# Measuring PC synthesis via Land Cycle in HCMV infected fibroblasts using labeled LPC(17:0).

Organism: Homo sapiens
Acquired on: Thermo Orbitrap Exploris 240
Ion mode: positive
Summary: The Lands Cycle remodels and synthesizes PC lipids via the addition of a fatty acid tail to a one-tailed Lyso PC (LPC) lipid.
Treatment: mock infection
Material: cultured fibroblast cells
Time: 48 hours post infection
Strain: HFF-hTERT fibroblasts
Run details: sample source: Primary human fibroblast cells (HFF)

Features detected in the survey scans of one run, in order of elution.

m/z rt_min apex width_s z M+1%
562.4098 6.80 1.7e5 24 - -
1406.1422 6.80 1.5e5 5 - -
548.4672 6.80 1.3e5 14 - -
514.4181 6.80 1.0e5 7 - -
723.0485 6.81 4.6e5 3 - -
855.5133 6.81 4.1e5 7 - -
798.5614 6.81 2.6e5 7 - -
557.4521 6.81 2.6e5 9 - -
823.5230 6.81 2.4e5 7 - -
611.1836 6.81 2.3e5 12 - -
760.0509 6.81 2.2e5 7 - -
721.5466 6.81 2.1e5 10 - -
624.2355 6.81 1.9e5 16 - -
550.3525 6.81 1.8e5 8 - -
923.5002 6.81 1.3e5 8 - -
760.4873 6.83 4.0e5 5 1 59
861.5300 6.83 3.5e5 8 1 65
466.2587 6.83 3.5e5 8 - -
802.4900 6.83 2.3e5 7 - -
573.4914 6.83 2.1e5 11 - -
885.5720 6.83 1.6e5 4 - -
666.4827 6.83 1.6e5 6 - -
787.5260 6.84 7.1e5 10 - -
783.5145 6.84 5.5e5 11 - -
664.5268 6.84 2.9e5 9 1 38
664.4908 6.84 2.1e5 4 - -
437.2726 6.84 1.8e5 10 - -
834.5838 6.85 1.7e5 7 - -
803.0308 6.85 1.3e5 5 - -
399.1778 6.87 6.4e5 114 - -
806.4904 6.87 3.6e5 12 1 51
810.5995 6.87 2.5e5 15 - -
860.5302 6.87 2.2e5 6 - -
881.5093 6.87 1.6e5 7 - -
532.4698 6.88 4.3e5 3 - -
510.4878 6.88 3.5e5 4 - -
423.3807 6.88 2.2e5 4 - -
652.5694 6.88 1.4e5 7 - -
833.5101 6.88 1.4e5 9 - -
1249.8140 6.89 3.5e5 4 1 59
854.5677 6.89 3.2e5 12 - -
1271.7954 6.89 2.1e5 3 - -
840.6095 6.89 1.6e5 15 - -
800.5791 6.89 1.3e5 7 - -
838.5476 6.91 3.0e5 7 - -
766.5945 6.91 2.4e5 11 - -
569.4772 6.91 2.2e5 4 - -
856.6045 6.91 1.8e5 5 - -
812.5871 6.91 1.6e5 3 - -
837.4966 6.91 1.2e5 5 - -
792.5527 6.92 7.0e5 13 1 39
880.5057 6.92 3.3e5 7 - -
832.5066 6.92 3.3e5 15 - -
613.5142 6.92 2.8e5 6 - -
820.5061 6.92 2.6e5 6 - -
804.6105 6.92 1.9e5 9 - -
1160.9311 6.92 1.8e5 3 - -
727.0378 6.92 1.3e5 7 - -
636.4959 6.92 1.1e5 7 - -
668.5819 6.93 5.7e5 6 1 35
796.5063 6.93 5.2e5 7 1 64
751.5709 6.93 4.4e5 8 - -
453.3937 6.93 2.9e5 8 - -
835.5281 6.93 2.8e5 15 - -
530.4202 6.93 2.8e5 9 - -
714.5059 6.93 2.7e5 11 - -
724.5687 6.93 2.4e5 3 - -
400.1810 6.93 2.0e5 9 - -
702.5872 6.93 1.8e5 4 - -
856.5063 6.93 1.7e5 8 - -
813.4966 6.93 1.5e5 11 - -
528.4106 6.93 1.2e5 8 - -
419.2621 6.93 1.1e5 4 - -
643.5695 6.95 4.9e5 7 - -
449.3964 6.95 4.8e5 4 - -
385.3464 6.95 4.6e5 4 - -
427.4145 6.95 3.4e5 3 - -
808.4851 6.95 1.8e5 3 - -
786.4779 6.95 1.6e5 8 - -
427.1726 6.95 1.4e5 9 - -
712.4877 6.96 6.9e5 7 1 65
1440.8923 6.96 2.3e5 3 1 87
855.5711 6.96 2.2e5 15 - -
483.2715 6.96 1.9e5 17 - -
734.4700 6.96 1.5e5 5 - -
912.6358 6.96 1.4e5 6 - -
828.6104 6.96 1.2e5 7 - -
490.2280 6.96 9.5e4 6 - -
502.3524 6.97 2.2e5 9 - -
752.5744 6.97 2.2e5 5 - -
795.5584 6.97 2.0e5 5 - -
677.5820 6.99 6.5e5 7 - -
693.6133 6.99 4.2e5 9 1 56
668.6183 6.99 2.3e5 7 - -
1488.8909 7.00 6.2e5 4 1 86
637.6235 7.00 4.1e5 3 - -
937.5563 7.00 3.0e5 4 1 47
798.5247 7.00 2.4e5 11 - -
927.5291 7.00 2.0e5 5 - -
558.4850 7.02 5.6e5 4 - -
1483.9357 7.02 5.0e5 4 1 104
1194.8164 7.02 4.7e5 5 1 74
776.5207 7.02 2.3e5 9 - -
562.4995 7.02 2.3e5 5 - -
858.5838 7.02 1.7e5 6 - -
479.3196 7.02 1.1e5 10 - -
662.4998 7.03 3.9e5 9 - -
500.4824 7.03 3.4e5 3 - -
746.5108 7.03 2.8e5 6 - -
377.2151 7.03 2.7e5 7 - -
398.3628 7.03 2.7e5 11 - -
549.4877 7.03 2.3e5 8 - -
798.5626 7.03 1.7e5 5 - -
404.2067 7.04 3.8e5 9 - -
577.5186 7.04 3.2e5 6 - -
747.5629 7.04 1.6e5 8 - -
830.5686 7.06 6.0e5 13 1 77
864.7041 7.06 4.9e5 5 - -
915.5936 7.06 4.8e5 6 1 48
938.5789 7.06 4.5e5 5 - -
937.5757 7.06 4.1e5 6 - -
512.5036 7.06 4.1e5 5 - -
496.3614 7.06 3.5e5 6 - -
719.6285 7.06 2.8e5 6 - -
1309.8350 7.06 2.8e5 6 - -
624.6518 7.06 1.3e5 21 - -
818.5682 7.07 6.2e5 7 1 47
209.1172 7.07 5.8e5 273 - -
418.2587 7.07 5.2e5 33 1 43
856.5838 7.07 4.8e5 15 1 60
678.5426 7.07 4.4e5 6 - -
623.5028 7.07 4.0e5 5 - -
466.2586 7.07 3.9e5 7 - -
860.7462 7.07 3.7e5 5 - -
824.5789 7.07 3.5e5 6 - -
802.5583 7.07 2.9e5 8 - -
500.2769 7.07 2.8e5 6 - -
489.4152 7.07 2.6e5 8 - -
464.2640 7.07 2.2e5 10 - -
419.2425 7.07 1.8e5 15 - -
1007.6657 7.07 1.5e5 4 - -
1332.8211 7.07 1.3e5 6 - -
575.5029 7.08 4.2e5 6 - -
792.6099 7.08 3.7e5 7 - -
739.5713 7.08 3.7e5 9 - -
800.5790 7.08 3.7e5 7 - -
394.3468 7.08 2.8e5 11 - -
511.3733 7.08 2.1e5 5 - -
483.2716 7.08 2.0e5 8 - -
642.3420 7.08 2.0e5 5 - -
228.9662 7.08 1.9e5 6 - -
554.5139 7.10 5.7e5 3 - -
972.7329 7.10 4.9e5 3 - -
576.4959 7.10 4.3e5 4 - -
810.6804 7.10 3.7e5 3 - -
808.4848 7.10 3.2e5 7 - -
698.2544 7.10 1.6e5 4 - -
794.5894 7.11 5.5e5 4 1 48
762.6003 7.11 4.9e5 8 1 43
599.5027 7.11 3.4e5 4 - -
517.4463 7.11 1.9e5 12 - -
572.4364 7.11 1.3e5 11 - -
524.5035 7.12 6.4e5 5 - -
784.4851 7.12 4.7e5 6 1 54
892.5979 7.12 4.1e5 4 - -
766.4744 7.12 3.5e5 4 - -
814.6024 7.12 3.3e5 5 - -
799.5448 7.12 3.1e5 6 1 56
526.3159 7.12 2.7e5 11 - -
654.4000 7.12 2.3e5 6 - -
419.3156 7.12 2.0e5 19 - -
925.5757 7.14 6.9e5 4 1 73
909.6238 7.14 6.7e5 8 1 52
839.5119 7.14 5.4e5 9 - -
266.2841 7.14 4.4e5 4 - -
882.6205 7.14 4.2e5 8 - -
664.4564 7.14 2.5e5 9 - -
816.5051 7.14 2.3e5 10 - -
760.4848 7.14 2.2e5 9 - -
860.5393 7.15 3.8e5 25 - -
710.5111 7.15 3.7e5 6 - -
904.6000 7.15 3.0e5 4 - -
866.6256 7.15 2.5e5 7 - -
395.2258 7.15 2.1e5 23 - -
1335.8508 7.16 4.4e5 5 1 79
812.4932 7.16 3.4e5 11 - -
509.5038 7.16 1.6e5 5 - -
1357.8329 7.18 6.0e5 4 1 54
880.6018 7.18 5.3e5 3 - -
413.2661 7.18 4.6e5 21 - -
834.5012 7.18 3.5e5 5 1 69
872.5372 7.19 3.3e5 9 - -
757.5433 7.19 2.0e5 4 - -
624.6625 7.19 1.4e5 8 - -
962.6758 7.20 5.4e5 4 1 80
414.2695 7.20 2.5e5 10 - -
797.5277 7.20 2.4e5 5 - -
398.3629 7.20 2.0e5 13 - -
562.4098 7.20 1.8e5 9 - -
810.5010 7.22 7.1e5 6 1 51
